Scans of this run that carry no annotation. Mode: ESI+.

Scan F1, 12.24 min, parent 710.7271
280.127 (I=0.140)  322.145 (I=0.127)  340.168 (I=0.061)  350.132 (I=0.383)  412.169 (I=0.060)  436.219 (I=0.394)  437.175 (I=0.151)  438.204 (I=0.148)  453.243 (I=0.057)  467.293 (I=0.078)  511.221 (I=0.560)  512.207 (I=0.188)  520.288 (I=0.199)  525.276 (I=0.214)  526.282 (I=0.058)  595.286 (I=0.089)  596.272 (I=1.000)  597.248 (I=0.339)  598.262 (I=0.191)  639.312 (I=0.093)  691.333 (I=0.063)  693.385 (I=0.079)

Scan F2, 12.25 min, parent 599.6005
313.072 (I=0.150)  412.357 (I=0.158)  427.295 (I=0.350)  486.209 (I=0.137)  487.245 (I=0.148)  487.836 (I=0.145)  493.261 (I=0.260)  511.462 (I=0.257)  537.213 (I=0.375)  537.428 (I=0.150)  538.345 (I=0.279)  547.334 (I=0.156)  553.127 (I=0.308)  554.053 (I=0.183)  555.226 (I=1.000)  558.198 (I=0.149)  562.485 (I=0.719)  564.578 (I=0.233)  572.319 (I=0.152)  580.452 (I=0.778)  581.253 (I=0.293)  582.348 (I=0.951)

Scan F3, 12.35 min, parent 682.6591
284.177 (I=0.047)  326.182 (I=0.024)  397.222 (I=0.023)  398.203 (I=0.039)  408.163 (I=0.025)  422.258 (I=0.054)  482.240 (I=0.284)  483.216 (I=0.196)  484.227 (I=0.059)  511.239 (I=0.042)  541.237 (I=0.038)  550.277 (I=0.053)  551.270 (I=0.022)  568.278 (I=1.000)  569.227 (I=0.486)  570.259 (I=0.090)  582.260 (I=0.074)  596.250 (I=0.426)  597.206 (I=0.145)  598.269 (I=0.027)  654.328 (I=0.050)  655.404 (I=0.024)

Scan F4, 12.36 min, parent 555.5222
177.155 (I=0.222)  199.212 (I=0.620)  222.132 (I=0.433)  227.182 (I=0.286)  255.083 (I=0.333)  311.173 (I=0.531)  312.261 (I=0.370)  436.304 (I=0.214)  449.077 (I=0.326)  509.338 (I=0.529)  510.234 (I=0.229)  511.232 (I=0.458)  518.137 (I=0.211)  522.934 (I=0.342)  536.241 (I=0.427)  536.475 (I=0.816)  537.202 (I=1.000)  537.495 (I=0.358)  538.307 (I=0.954)  538.502 (I=0.474)  539.122 (I=0.492)  539.454 (I=0.609)

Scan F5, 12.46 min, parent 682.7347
284.093 (I=0.065)  285.145 (I=0.020)  326.170 (I=0.021)  422.211 (I=0.030)  440.198 (I=0.020)  482.212 (I=0.330)  483.194 (I=0.188)  484.164 (I=0.040)  511.227 (I=0.039)  512.151 (I=0.031)  541.256 (I=0.039)  550.249 (I=0.043)  551.094 (I=0.021)  568.211 (I=1.000)  569.224 (I=0.525)  570.250 (I=0.085)  596.242 (I=0.412)  597.004 (I=0.030)  597.222 (I=0.145)  598.209 (I=0.041)  654.321 (I=0.075)  655.327 (I=0.021)

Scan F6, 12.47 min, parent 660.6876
185.116 (I=0.022)  244.137 (I=0.033)  285.688 (I=0.023)  286.125 (I=0.086)  304.147 (I=0.027)  311.147 (I=0.024)  389.054 (I=0.029)  417.248 (I=0.838)  418.260 (I=0.148)  501.165 (I=0.051)  517.460 (I=0.032)  518.541 (I=0.063)  519.230 (I=1.000)  520.270 (I=0.313)  521.203 (I=0.047)  529.288 (I=0.022)  544.053 (I=0.035)  547.249 (I=0.078)  547.504 (I=0.030)  632.331 (I=0.482)  633.351 (I=0.184)  641.086 (I=0.022)

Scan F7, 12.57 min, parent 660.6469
286.083 (I=0.087)  287.098 (I=0.039)  331.150 (I=0.043)  332.165 (I=0.058)  406.320 (I=0.043)  417.264 (I=0.724)  418.254 (I=0.125)  494.342 (I=0.039)  501.258 (I=0.054)  518.186 (I=0.055)  519.287 (I=1.000)  520.251 (I=0.353)  547.277 (I=0.130)  569.252 (I=0.044)  615.869 (I=0.051)  623.443 (I=0.056)  632.349 (I=0.412)  633.305 (I=0.249)  641.429 (I=0.137)  642.328 (I=0.083)  643.251 (I=0.042)  651.056 (I=0.040)

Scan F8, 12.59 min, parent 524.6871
239.153 (I=0.043)  241.053 (I=0.039)  303.116 (I=0.027)  313.261 (I=0.965)  314.241 (I=0.158)  315.336 (I=0.046)  331.192 (I=0.177)  357.147 (I=0.031)  358.225 (I=0.085)  358.666 (I=0.095)  359.192 (I=1.000)  359.668 (I=0.563)  360.214 (I=0.375)  360.677 (I=0.149)  361.233 (I=0.052)  405.148 (I=0.030)  477.263 (I=0.047)  479.173 (I=0.077)  481.061 (I=0.041)  481.181 (I=0.028)  482.062 (I=0.032)  506.125 (I=0.029)

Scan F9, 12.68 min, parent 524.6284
245.228 (I=0.199)  285.100 (I=0.164)  313.267 (I=1.000)  314.340 (I=0.142)  327.168 (I=0.440)  357.136 (I=0.233)  358.703 (I=0.383)  359.216 (I=0.338)  360.173 (I=0.459)  360.713 (I=0.181)  392.076 (I=0.206)  410.335 (I=0.283)  463.378 (I=0.194)  479.310 (I=0.381)  480.265 (I=0.302)  482.237 (I=0.143)  488.251 (I=0.295)  505.258 (I=0.310)  506.327 (I=0.277)  507.241 (I=0.351)  508.351 (I=0.198)  509.308 (I=0.219)

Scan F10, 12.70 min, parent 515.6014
227.131 (I=0.171)  306.053 (I=0.183)  329.144 (I=0.206)  331.303 (I=0.168)  349.160 (I=0.530)  350.244 (I=0.858)  350.705 (I=0.326)  351.213 (I=0.179)  403.271 (I=0.187)  410.209 (I=0.169)  413.148 (I=0.171)  415.230 (I=0.412)  455.321 (I=0.223)  457.230 (I=0.532)  458.323 (I=0.181)  468.221 (I=0.195)  485.808 (I=0.170)  496.432 (I=0.257)  498.399 (I=1.000)  499.199 (I=0.213)  499.466 (I=0.241)  506.764 (I=0.203)

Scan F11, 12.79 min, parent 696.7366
280.093 (I=0.197)  281.100 (I=0.059)  308.126 (I=0.088)  309.161 (I=0.031)  336.109 (I=0.140)  337.088 (I=0.032)  394.179 (I=0.034)  412.144 (I=0.098)  422.172 (I=0.471)  423.260 (I=0.076)  439.217 (I=0.041)  453.226 (I=0.061)  484.157 (I=0.050)  497.171 (I=0.202)  498.191 (I=0.077)  499.249 (I=0.031)  525.222 (I=0.062)  555.191 (I=0.031)  582.252 (I=1.000)  583.282 (I=0.328)  584.276 (I=0.080)  598.283 (I=0.089)

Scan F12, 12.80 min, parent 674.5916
258.115 (I=0.153)  259.147 (I=0.022)  286.040 (I=0.015)  303.010 (I=0.017)  401.116 (I=0.011)  417.214 (I=1.000)  418.234 (I=0.192)  561.260 (I=0.035)

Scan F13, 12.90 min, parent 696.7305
280.109 (I=0.123)  308.160 (I=0.104)  309.166 (I=0.036)  326.104 (I=0.046)  336.097 (I=0.107)  337.083 (I=0.029)  394.201 (I=0.042)  412.150 (I=0.064)  422.219 (I=0.347)  423.260 (I=0.065)  453.203 (I=0.058)  484.256 (I=0.047)  497.155 (I=0.200)  498.202 (I=0.055)  525.242 (I=0.043)  555.258 (I=0.042)  582.299 (I=1.000)  583.279 (I=0.389)  584.239 (I=0.072)  598.195 (I=0.053)  600.275 (I=0.035)  639.291 (I=0.030)

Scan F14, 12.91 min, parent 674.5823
258.120 (I=0.149)  259.123 (I=0.023)  286.110 (I=0.011)  417.236 (I=1.000)  418.202 (I=0.186)  533.215 (I=0.011)  561.213 (I=0.028)  562.234 (I=0.016)

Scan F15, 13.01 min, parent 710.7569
280.089 (I=0.161)  298.077 (I=0.028)  308.120 (I=0.110)  309.127 (I=0.028)  326.145 (I=0.042)  336.081 (I=0.119)  394.181 (I=0.037)  412.255 (I=0.059)  422.204 (I=0.376)  423.183 (I=0.100)  453.208 (I=0.076)  454.244 (I=0.053)  497.182 (I=0.174)  498.188 (I=0.076)  539.245 (I=0.051)  555.225 (I=0.067)  583.209 (I=0.069)  596.259 (I=1.000)  597.264 (I=0.370)  598.242 (I=0.079)  612.289 (I=0.059)  653.323 (I=0.066)

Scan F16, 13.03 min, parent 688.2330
258.148 (I=0.132)  430.841 (I=0.019)  431.238 (I=1.000)  432.212 (I=0.157)  561.263 (I=0.038)  688.234 (I=0.023)

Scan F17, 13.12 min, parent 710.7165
280.082 (I=0.134)  281.080 (I=0.038)  308.079 (I=0.089)  322.113 (I=0.025)  336.043 (I=0.068)  350.088 (I=0.037)  394.306 (I=0.043)  412.166 (I=0.135)  422.211 (I=0.357)  423.218 (I=0.082)  436.261 (I=0.047)  453.248 (I=0.108)  497.160 (I=0.162)  498.148 (I=0.099)  511.253 (I=0.075)  539.213 (I=0.047)  555.185 (I=0.049)  583.233 (I=0.093)  596.271 (I=1.000)  597.244 (I=0.274)  598.294 (I=0.068)  653.264 (I=0.027)

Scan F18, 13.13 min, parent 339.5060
135.156 (I=0.035)  149.146 (I=0.053)  157.084 (I=0.050)  167.088 (I=0.040)  171.138 (I=0.060)  177.187 (I=0.042)  181.170 (I=0.050)  185.172 (I=0.054)  191.147 (I=0.053)  199.137 (I=0.085)  209.192 (I=0.052)  223.229 (I=0.037)  227.165 (I=0.089)  241.129 (I=0.063)  251.188 (I=0.038)  255.189 (I=0.080)  269.133 (I=0.050)  283.177 (I=0.038)  303.282 (I=0.302)  304.299 (I=0.074)  321.273 (I=1.000)  322.310 (I=0.185)

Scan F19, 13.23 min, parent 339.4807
135.066 (I=0.073)  137.033 (I=0.035)  167.104 (I=0.040)  171.101 (I=0.054)  181.180 (I=0.083)  186.210 (I=0.037)  191.144 (I=0.037)  198.978 (I=0.049)  205.183 (I=0.069)  223.198 (I=0.036)  233.152 (I=0.064)  237.068 (I=0.043)  241.115 (I=0.048)  251.203 (I=0.045)  255.172 (I=0.174)  265.232 (I=0.035)  269.123 (I=0.074)  283.115 (I=0.075)  303.336 (I=0.300)  304.197 (I=0.082)  321.263 (I=1.000)  322.266 (I=0.068)

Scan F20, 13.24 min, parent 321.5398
107.067 (I=0.031)  109.134 (I=0.140)  111.145 (I=0.110)  121.031 (I=0.059)  123.114 (I=0.053)  135.096 (I=0.332)  137.118 (I=0.047)  145.084 (I=0.040)  149.122 (I=0.054)  151.150 (I=0.038)  163.016 (I=0.077)  165.028 (I=0.110)  191.146 (I=0.056)  192.211 (I=0.039)  192.835 (I=0.036)  207.182 (I=0.031)  233.183 (I=0.051)  296.803 (I=0.043)  303.261 (I=1.000)  304.244 (I=0.154)  312.147 (I=0.040)

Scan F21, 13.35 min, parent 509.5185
195.083 (I=0.430)  197.099 (I=1.000)  221.812 (I=0.134)  241.210 (I=0.219)  253.045 (I=0.191)  254.022 (I=0.160)  271.103 (I=0.140)  283.077 (I=0.237)  313.173 (I=0.356)  339.153 (I=0.145)  363.182 (I=0.202)  364.055 (I=0.354)  371.273 (I=0.130)  394.191 (I=0.150)  395.036 (I=0.178)  449.335 (I=0.136)  458.209 (I=0.167)  473.271 (I=0.237)  490.297 (I=0.173)  491.263 (I=0.222)  492.286 (I=0.235)  493.212 (I=0.197)

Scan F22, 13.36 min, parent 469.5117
137.116 (I=0.026)  138.985 (I=0.038)  157.106 (I=0.277)  159.138 (I=0.036)  175.095 (I=0.175)  188.141 (I=0.040)  190.021 (I=0.031)  213.107 (I=1.000)  214.047 (I=0.073)  239.246 (I=0.040)  283.141 (I=0.032)  299.022 (I=0.035)  327.346 (I=0.026)  339.097 (I=0.035)  367.241 (I=0.027)  398.241 (I=0.036)  401.080 (I=0.034)  414.963 (I=0.026)  433.102 (I=0.027)  450.313 (I=0.042)  451.304 (I=0.039)  452.206 (I=0.062)

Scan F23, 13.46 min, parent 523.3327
209.039 (I=0.512)  209.995 (I=0.047)  211.059 (I=1.000)  212.049 (I=0.082)  248.991 (I=0.029)  265.089 (I=0.158)  267.075 (I=0.128)  268.022 (I=0.029)  313.254 (I=0.260)  314.374 (I=0.071)  365.171 (I=0.062)  403.175 (I=0.036)  409.319 (I=0.021)  463.267 (I=0.291)  464.184 (I=0.073)  464.394 (I=0.042)  496.303 (I=0.021)  503.381 (I=0.039)  504.389 (I=0.019)  505.296 (I=0.044)  506.296 (I=0.028)  507.347 (I=0.061)

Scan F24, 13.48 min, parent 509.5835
197.093 (I=0.272)  243.070 (I=0.261)  363.272 (I=0.248)  364.174 (I=0.194)  381.182 (I=0.237)  405.154 (I=0.301)  421.191 (I=0.193)  423.149 (I=0.299)  435.201 (I=0.482)  447.303 (I=0.200)  448.263 (I=0.556)  450.229 (I=0.337)  451.190 (I=0.204)  463.267 (I=0.276)  467.156 (I=0.434)  490.372 (I=0.245)  491.209 (I=0.543)  491.373 (I=0.286)  492.361 (I=0.385)  493.263 (I=1.000)  493.450 (I=0.352)  501.247 (I=0.200)

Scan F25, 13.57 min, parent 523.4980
195.240 (I=0.056)  209.051 (I=0.133)  210.147 (I=0.046)  211.070 (I=1.000)  212.180 (I=0.049)  224.061 (I=0.066)  248.866 (I=0.056)  267.095 (I=0.404)  268.128 (I=0.123)  280.209 (I=0.037)  313.373 (I=0.133)  327.178 (I=0.049)  335.319 (I=0.112)  353.296 (I=0.058)  388.740 (I=0.052)  466.394 (I=0.045)  490.303 (I=0.043)  504.866 (I=0.043)  505.279 (I=0.174)  506.183 (I=0.052)  506.400 (I=0.051)  507.366 (I=0.059)

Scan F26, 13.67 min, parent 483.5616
135.073 (I=0.043)  153.019 (I=0.023)  171.100 (I=0.167)  187.031 (I=0.034)  189.101 (I=0.140)  227.103 (I=1.000)  228.103 (I=0.149)  239.282 (I=0.029)  244.870 (I=0.025)  255.116 (I=0.020)  283.149 (I=0.031)  313.225 (I=0.035)  315.131 (I=0.026)  402.261 (I=0.025)  423.079 (I=0.040)  435.099 (I=0.024)  464.375 (I=0.046)  465.092 (I=0.023)  465.276 (I=0.021)  466.183 (I=0.077)  473.241 (I=0.020)  480.991 (I=0.027)

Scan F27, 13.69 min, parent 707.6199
225.017 (I=0.145)  227.118 (I=0.082)  241.092 (I=0.041)  249.109 (I=0.071)  250.018 (I=0.023)  263.057 (I=0.086)  433.149 (I=0.165)  434.097 (I=0.024)  451.152 (I=0.438)  452.191 (I=0.135)  501.311 (I=0.183)  502.285 (I=0.067)  503.269 (I=0.052)  505.293 (I=0.696)  506.317 (I=0.250)  507.332 (I=0.034)  519.300 (I=0.591)  520.255 (I=0.158)  521.293 (I=0.039)  634.311 (I=0.033)  690.407 (I=0.026)  705.456 (I=1.000)

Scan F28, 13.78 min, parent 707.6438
225.051 (I=0.059)  249.025 (I=0.045)  433.147 (I=0.057)  449.331 (I=0.064)  451.161 (I=0.306)  452.243 (I=0.056)  453.100 (I=0.073)  501.319 (I=0.101)  502.276 (I=0.050)  505.337 (I=0.464)  506.374 (I=0.070)  519.325 (I=0.256)  520.267 (I=0.075)  521.264 (I=0.120)  647.334 (I=0.044)  663.440 (I=0.205)  669.382 (I=0.049)  689.520 (I=0.068)  690.425 (I=0.049)  691.437 (I=0.055)  693.281 (I=0.045)  705.488 (I=1.000)

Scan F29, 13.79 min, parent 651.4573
227.123 (I=0.076)  249.154 (I=0.095)  387.217 (I=0.085)  393.131 (I=0.104)  394.195 (I=0.090)  395.158 (I=0.594)  423.362 (I=0.143)  441.322 (I=0.093)  463.303 (I=0.498)  464.282 (I=0.079)  477.341 (I=0.282)  482.200 (I=0.095)  491.320 (I=0.477)  505.306 (I=1.000)  506.324 (I=0.530)  507.236 (I=0.097)  523.367 (I=0.081)  601.347 (I=0.104)  602.471 (I=0.112)  603.454 (I=0.134)  604.605 (I=0.091)  649.448 (I=0.109)

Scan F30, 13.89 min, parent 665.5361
199.124 (I=0.093)  211.070 (I=0.127)  212.963 (I=0.031)  221.046 (I=0.031)  227.118 (I=0.116)  248.998 (I=0.073)  408.207 (I=0.061)  409.141 (I=0.390)  410.060 (I=0.062)  410.202 (I=0.032)  475.292 (I=0.022)  477.284 (I=0.623)  478.315 (I=0.112)  479.381 (I=0.024)  491.271 (I=0.145)  492.285 (I=0.042)  493.184 (I=0.024)  504.451 (I=0.027)  505.288 (I=1.000)  506.349 (I=0.281)  524.512 (I=0.021)  552.198 (I=0.034)

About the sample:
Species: Fungi
MS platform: amaZon X
Preparation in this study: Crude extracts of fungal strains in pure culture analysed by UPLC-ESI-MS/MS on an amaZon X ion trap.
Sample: material: crude extract of pure fungal culture; method: UPLC-ESI-MS/MS, amaZon X; setting: root endosphere isolate
Dataset: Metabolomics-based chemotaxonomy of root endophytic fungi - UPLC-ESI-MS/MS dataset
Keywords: Endophytes, Fungi
